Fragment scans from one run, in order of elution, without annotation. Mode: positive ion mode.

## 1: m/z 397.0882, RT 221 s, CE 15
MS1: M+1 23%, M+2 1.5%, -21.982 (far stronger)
119.0149 51.56, 119.0497 53.12, 123.0788 54.69, 130.0759 57.81, 133.0321 53.12,
135.0560 60.94, 141.9718 48.44, 157.0645 54.69, 170.0563 68.75, 182.0498 45.31,
203.0665 48.44, 207.0667 56.15, 207.0756 70.41, 208.0081 54.69, 225.0797 95.31,
245.0502 45.31, 274.1573 60.94, 283.0370 64.26, 288.1694 57.81, 321.1880 100.00,
378.1701 59.38, 382.0392 56.25

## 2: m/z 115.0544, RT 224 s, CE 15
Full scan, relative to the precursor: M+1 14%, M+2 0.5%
103.0559 28.32, 115.0525 100.00, 115.0569 71.24

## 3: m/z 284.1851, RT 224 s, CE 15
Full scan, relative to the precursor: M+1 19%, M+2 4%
105.0717 67.24, 108.0820 55.03, 110.0595 63.13, 124.8905 87.60, 124.9886 50.93,
128.0615 55.03, 141.0678 100.00, 169.1008 46.85, 169.8871 63.13, 173.0297 61.13,
205.8655 57.03, 207.0430 44.82, 208.0190 46.85, 214.0648 55.03, 216.1054 57.03,
216.9959 63.13, 222.9841 46.85, 224.9999 91.70, 225.1231 44.82, 228.0298 81.49,
228.9957 69.29, 244.0455 57.03

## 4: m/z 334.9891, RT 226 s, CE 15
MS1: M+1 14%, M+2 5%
112.9897 34.35, 115.0562 38.67, 123.0118 42.68, 125.0434 66.65, 134.0645 65.28,
139.9917 38.60, 147.1149 29.32, 153.9700 37.33, 157.1319 37.33, 161.0629 45.17,
163.7982 30.66, 164.1480 30.40, 165.0914 100.00, 182.0708 29.32, 209.0290 39.99,
223.0438 43.99, 232.9904 52.00, 236.9921 54.69, 247.0848 34.67, 255.0602 52.00,
265.0875 28.00, 271.0068 34.67

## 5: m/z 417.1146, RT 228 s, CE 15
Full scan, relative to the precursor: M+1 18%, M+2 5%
180.1087 6.35, 197.9981 65.23, 201.0501 5.73, 209.0248 15.33, 211.0567 9.45,
215.0003 87.55, 216.0060 16.91, 225.0230 5.45, 227.0368 53.22, 228.0412 7.88,
253.0137 11.61, 255.0375 5.45, 264.0387 7.45, 266.0443 6.02, 271.0291 43.95,
272.0287 5.73, 300.0813 6.30, 306.9934 20.53, 334.9898 100.00, 335.9893 9.03,
336.9888 15.91, 417.1191 5.26

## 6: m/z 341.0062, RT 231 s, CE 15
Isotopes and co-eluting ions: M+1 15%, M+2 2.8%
115.9695 5.96, 148.9177 6.79, 157.0688 9.46, 171.0821 7.40, 175.0077 7.40,
180.1008 7.67, 186.0223 6.37, 207.0719 10.49, 212.9984 8.43, 214.8565 6.79,
219.1395 6.16, 220.0043 6.17, 233.0520 9.05, 234.0626 9.87, 246.0193 7.81,
261.0492 100.00, 262.0512 12.34, 269.0727 7.20, 286.7373 8.43, 305.0680 9.46,
326.0887 6.37, 341.0020 11.52

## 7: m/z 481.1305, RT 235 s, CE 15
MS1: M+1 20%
159.0104 4.51, 188.1261 4.74, 211.0326 4.74, 226.7466 6.09, 236.7902 4.51,
258.0341 4.96, 262.0429 7.33, 267.1075 5.53, 287.0885 9.70, 288.1273 4.96,
305.0993 100.00, 306.1006 10.75, 306.1100 5.32, 307.1175 24.99, 347.1226 6.77,
351.2570 4.17, 373.1310 9.70, 405.1920 6.54, 422.1252 4.85, 460.7133 5.41,
465.1358 12.63, 472.3027 5.08

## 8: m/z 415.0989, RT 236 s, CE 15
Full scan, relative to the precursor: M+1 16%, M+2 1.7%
128.0630 6.54, 171.0805 12.76, 175.0076 4.11, 181.0129 5.18, 199.0183 8.78,
239.0679 100.00, 240.0723 21.73, 271.0296 8.64, 415.0969 17.87

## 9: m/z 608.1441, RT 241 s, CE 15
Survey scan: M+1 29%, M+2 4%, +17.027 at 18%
128.0628 50.00, 171.0798 100.00, 210.0811 70.36, 234.7772 72.22, 245.1665 88.87,
284.9747 53.71, 294.1136 46.29, 298.0269 66.65, 306.0993 66.65, 310.0273 42.60,
311.0293 55.57, 311.1410 77.78, 325.0591 51.86, 330.9740 53.71, 331.9736 42.60,
367.0793 44.43, 390.0999 81.49, 410.1691 66.65, 415.1006 44.43, 431.1306 42.60,
433.2072 55.57, 437.2253 55.57

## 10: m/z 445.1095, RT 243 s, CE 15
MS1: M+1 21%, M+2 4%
105.0969 7.60, 111.0072 11.44, 147.0456 30.27, 153.0181 61.52, 165.0562 5.15,
171.0821 18.47, 174.0967 8.10, 216.2708 5.11, 237.2446 5.48, 262.0692 5.61,
269.0778 100.00, 270.0831 12.46, 273.0766 88.72, 301.2151 6.35, 312.2404 5.61,
314.0691 5.36, 387.0031 9.59, 404.0974 8.34, 426.1177 5.73, 439.1043 18.93,
442.3711 5.85, 445.1132 13.99

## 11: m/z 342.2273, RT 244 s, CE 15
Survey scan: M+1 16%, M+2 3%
105.0660 15.58, 117.0568 18.41, 122.1059 13.22, 144.1003 14.64, 145.1007 13.22,
150.9154 13.22, 151.9245 22.19, 163.1135 25.98, 169.8634 14.16, 171.1067 15.11,
199.1795 100.00, 202.8512 19.82, 218.0636 16.53, 230.9748 17.47, 266.7409 12.27,
274.1243 14.64, 301.9972 12.74, 305.1024 13.22, 326.1481 19.36, 328.1716 17.47,
329.3250 13.70, 342.2279 19.82

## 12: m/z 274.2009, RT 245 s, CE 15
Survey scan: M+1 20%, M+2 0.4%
119.0493 16.11, 120.0546 12.06, 132.0451 10.75, 132.9035 19.25, 144.0911 8.95,
144.1051 9.18, 147.0448 28.66, 148.0475 21.72, 148.9089 7.84, 148.9200 12.54,
149.9059 10.08, 150.9074 9.14, 150.9127 7.66, 153.0189 100.00, 154.0247 20.37,
169.0671 7.17, 171.0822 10.30, 184.1273 14.77, 189.9946 11.64, 191.9895 8.73,
197.0494 8.06, 231.1142 7.39

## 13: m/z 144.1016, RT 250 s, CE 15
102.0562 42.77, 104.0642 42.92, 115.0529 85.21, 116.0599 30.30, 144.1013 100.00

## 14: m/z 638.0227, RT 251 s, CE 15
117.0650 29.98, 127.0537 18.01, 141.1011 21.63, 145.0608 45.80, 159.1103 22.41,
171.1114 25.17, 175.1209 24.54, 186.0863 19.35, 196.0688 17.16, 214.0827 100.00,
232.0915 52.59, 285.1586 21.41, 296.0872 19.40, 326.1823 23.50, 337.1629 18.65,
486.3015 43.26, 487.3047 19.12, 525.3174 18.47, 543.3230 98.73, 557.8135 19.81,
632.0159 21.83, 638.0187 17.72

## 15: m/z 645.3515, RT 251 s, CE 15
113.0710 8.58, 250.1604 5.33, 268.1218 7.39, 283.3488 5.47, 303.0919 5.47,
305.1918 6.81, 313.0336 5.62, 324.3636 6.21, 335.1291 5.33, 432.1842 5.47,
509.7033 9.31, 536.8358 5.03, 551.7781 8.43, 559.9415 8.73, 566.3599 8.43,
569.5881 8.73, 577.2036 5.03, 601.6724 5.62, 620.3721 6.51, 626.5485 9.47,
631.6849 9.91, 645.3516 100.00

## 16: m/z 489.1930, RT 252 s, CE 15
153.0571 28.49, 179.0688 26.12, 195.1134 44.34, 200.0246 26.12, 203.1025 43.53,
212.1208 37.21, 217.0996 26.93, 234.1743 29.30, 278.0901 36.43, 313.1254 41.16,
313.1540 59.13, 313.1617 100.00, 318.7969 26.93, 336.0610 30.88, 347.8022 29.30,
353.6679 36.43, 368.8169 35.62, 385.1155 34.84, 429.7334 26.12, 446.3123 27.71,
478.4642 28.49, 487.2962 38.01

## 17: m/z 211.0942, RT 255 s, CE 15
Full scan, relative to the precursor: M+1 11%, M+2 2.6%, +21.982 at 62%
104.9930 36.01, 114.9601 85.99, 127.0552 47.56, 128.0599 28.00, 133.9150 52.00,
137.8282 70.02, 139.0533 32.01, 144.0600 58.01, 152.9046 28.00, 153.0195 66.02,
153.0651 64.01, 153.0919 39.99, 154.0647 31.76, 164.9900 30.00, 166.1329 39.99,
167.9163 41.99, 168.0552 39.99, 170.0984 30.00, 183.0807 100.00, 191.0372 43.99,
200.8415 37.99

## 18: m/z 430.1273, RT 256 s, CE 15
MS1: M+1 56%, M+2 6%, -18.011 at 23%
101.0585 60.01, 104.9937 56.35, 110.9729 70.80, 120.0801 58.20, 147.1176 79.98,
166.0818 63.62, 180.1038 90.92, 192.1127 81.84, 195.1158 85.45, 202.0364 70.70,
203.0843 63.62, 208.0060 63.62, 209.0451 100.00, 225.0235 78.17, 230.0731 98.19,
237.1060 65.48, 241.1289 58.20, 244.0492 94.09, 283.1457 60.01, 291.1263 61.82,
306.0988 63.62, 392.1392 58.20

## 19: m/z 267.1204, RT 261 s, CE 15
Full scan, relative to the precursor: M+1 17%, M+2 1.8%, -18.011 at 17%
125.0965 10.10, 127.0318 5.66, 130.0500 100.00, 145.1034 4.81, 147.0787 14.00,
157.0990 7.50, 184.9441 4.10, 193.0575 4.09, 267.1204 7.50

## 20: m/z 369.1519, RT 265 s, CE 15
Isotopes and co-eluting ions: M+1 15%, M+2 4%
100.9554 86.82, 108.9630 49.05, 109.9822 100.00, 112.0496 43.41, 119.0712 41.50,
123.9969 49.05, 126.9961 41.50, 137.9764 86.82, 138.0014 43.41, 146.0554 47.17,
150.0256 56.59, 153.9824 81.15, 154.9921 45.29, 155.9166 75.49, 171.9917 83.01,
181.0166 54.74, 201.9098 45.29, 205.0259 58.50, 221.0991 64.16, 255.1997 77.34,
325.1896 54.74, 329.1031 60.40

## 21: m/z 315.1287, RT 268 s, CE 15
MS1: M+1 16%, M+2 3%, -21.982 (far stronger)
104.9088 4.15, 116.0633 6.23, 130.0340 6.23, 135.0788 4.93, 141.9041 5.27,
148.0000 5.75, 153.0188 3.84, 153.0671 3.99, 159.0793 4.63, 173.0294 3.84,
173.0958 3.67, 177.1270 3.80, 198.0995 4.63, 199.0238 9.43, 233.1322 3.67,
246.1465 4.47, 253.1293 3.63, 254.1033 5.11, 254.1169 4.63, 271.1421 5.75,
298.1077 4.63, 315.1303 100.00

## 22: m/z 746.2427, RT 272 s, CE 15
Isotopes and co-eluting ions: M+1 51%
135.1171 38.31, 147.9971 24.83, 179.0364 22.12, 206.0392 43.31, 224.0489 22.30,
266.0609 78.37, 267.0675 21.56, 279.0710 33.91, 284.0711 38.43, 285.0777 30.05,
292.0750 100.00, 293.0760 20.95, 295.0643 35.23, 297.0791 30.88, 310.0861 65.58,
326.0819 55.52, 383.0790 52.59, 400.0797 71.14, 401.0875 60.11, 402.0949 22.33,
403.0891 69.43, 576.1156 20.76

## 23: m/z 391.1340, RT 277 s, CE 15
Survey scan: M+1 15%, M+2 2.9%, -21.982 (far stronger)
117.0658 25.63, 126.0280 47.56, 149.0227 100.00, 149.0280 24.74, 149.0607 24.95,
172.0808 29.64, 201.0535 27.73, 203.0691 26.51, 212.1404 31.20, 213.0891 24.17,
218.0205 30.42, 233.0804 29.64, 249.0765 46.78, 250.8209 24.17, 258.7896 41.11,
258.7994 31.81, 269.0860 34.30, 282.9337 24.95, 294.8601 24.95, 303.1239 28.86,
334.1267 28.08, 391.1297 75.34

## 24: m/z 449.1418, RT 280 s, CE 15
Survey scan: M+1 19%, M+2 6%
122.0370 47.51, 124.9920 43.75, 145.0226 100.00, 153.8600 76.27, 175.0737 50.00,
202.0385 43.75, 203.0720 51.27, 215.0737 43.75, 221.0001 42.50, 244.0752 37.50,
255.1318 45.00, 259.1327 48.75, 273.1087 48.22, 274.1172 63.77, 274.1423 75.54,
275.1173 70.12, 275.1269 51.12, 277.1755 63.04, 280.9693 47.51, 292.0382 41.26,
311.1546 64.99, 407.0060 36.25

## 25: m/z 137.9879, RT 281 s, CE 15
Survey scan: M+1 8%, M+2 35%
100.9554 79.28, 107.0733 59.97, 128.3698 100.00

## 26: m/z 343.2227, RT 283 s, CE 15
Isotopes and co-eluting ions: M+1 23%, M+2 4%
121.0651 27.76, 128.0627 37.30, 138.9826 27.76, 140.1057 25.17, 144.0970 38.96,
145.1090 33.84, 150.0574 34.72, 165.0693 29.52, 176.0350 24.30, 218.0141 25.17,
233.9306 33.84, 238.9072 96.34, 249.8014 48.61, 269.1304 27.76, 284.1804 25.85,
292.7890 37.30, 296.2390 28.64, 301.1530 32.98, 302.0713 33.84, 303.1621 33.84,
327.1634 25.17, 343.2180 100.00

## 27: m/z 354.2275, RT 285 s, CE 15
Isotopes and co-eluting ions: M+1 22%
107.0862 100.00, 119.0880 46.80, 130.0802 42.55, 136.9318 72.36, 145.1008 76.61,
148.0751 82.96, 159.1172 70.21, 166.9658 63.72, 178.1496 46.80, 195.0733 61.72,
204.1978 51.07, 221.0497 55.32, 224.8388 76.61, 236.0344 42.55, 237.0933 80.86,
240.0374 48.93, 250.1055 51.07, 273.0292 42.38, 279.0909 97.85, 295.1583 55.32,
298.0164 82.96, 298.8012 51.07

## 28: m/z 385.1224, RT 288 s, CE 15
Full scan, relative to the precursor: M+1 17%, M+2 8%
105.9880 55.08, 119.0866 61.08, 138.0950 61.23, 157.9413 46.95, 194.8808 100.00,
199.0862 53.08, 203.0323 38.77, 207.0681 48.97, 237.0933 38.77, 239.0803 48.97,
244.1458 53.08, 247.1484 46.95, 252.9647 59.18, 261.8552 42.85, 269.1031 48.97,
269.1106 61.23, 276.9756 57.13, 295.2090 44.90, 302.3666 38.77, 322.1422 71.44,
324.2128 40.82, 367.2006 40.82

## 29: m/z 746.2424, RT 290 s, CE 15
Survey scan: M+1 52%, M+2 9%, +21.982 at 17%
139.1088 32.25, 180.1050 33.06, 191.1843 34.67, 278.0620 62.89, 284.0700 100.00,
292.0753 61.28, 292.0854 31.91, 297.0752 39.70, 297.0834 45.92, 310.0876 45.97,
357.0895 33.86, 361.7152 30.64, 392.8779 30.64, 400.0814 83.06, 401.0865 93.55,
402.1003 49.19, 403.0947 75.00, 486.1221 53.22, 576.1282 29.83, 626.8802 41.14,
661.9260 29.03, 737.8245 36.28

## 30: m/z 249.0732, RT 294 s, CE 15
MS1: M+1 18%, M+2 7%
119.0842 13.49, 132.9044 69.87, 133.9139 23.88, 149.0954 12.11, 149.9064 100.00,
150.9143 36.67, 151.0162 13.49, 151.9207 17.99, 153.9211 12.46, 161.0637 14.18,
161.0963 11.42, 165.1462 13.49, 167.9185 37.72, 173.0955 15.92, 173.1240 10.38,
178.9114 15.22, 190.9325 13.15, 194.0572 11.07, 195.2470 10.38, 212.0001 10.38,
231.7359 10.72, 246.0295 12.11

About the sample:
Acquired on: Waters SYNAPT G2-S
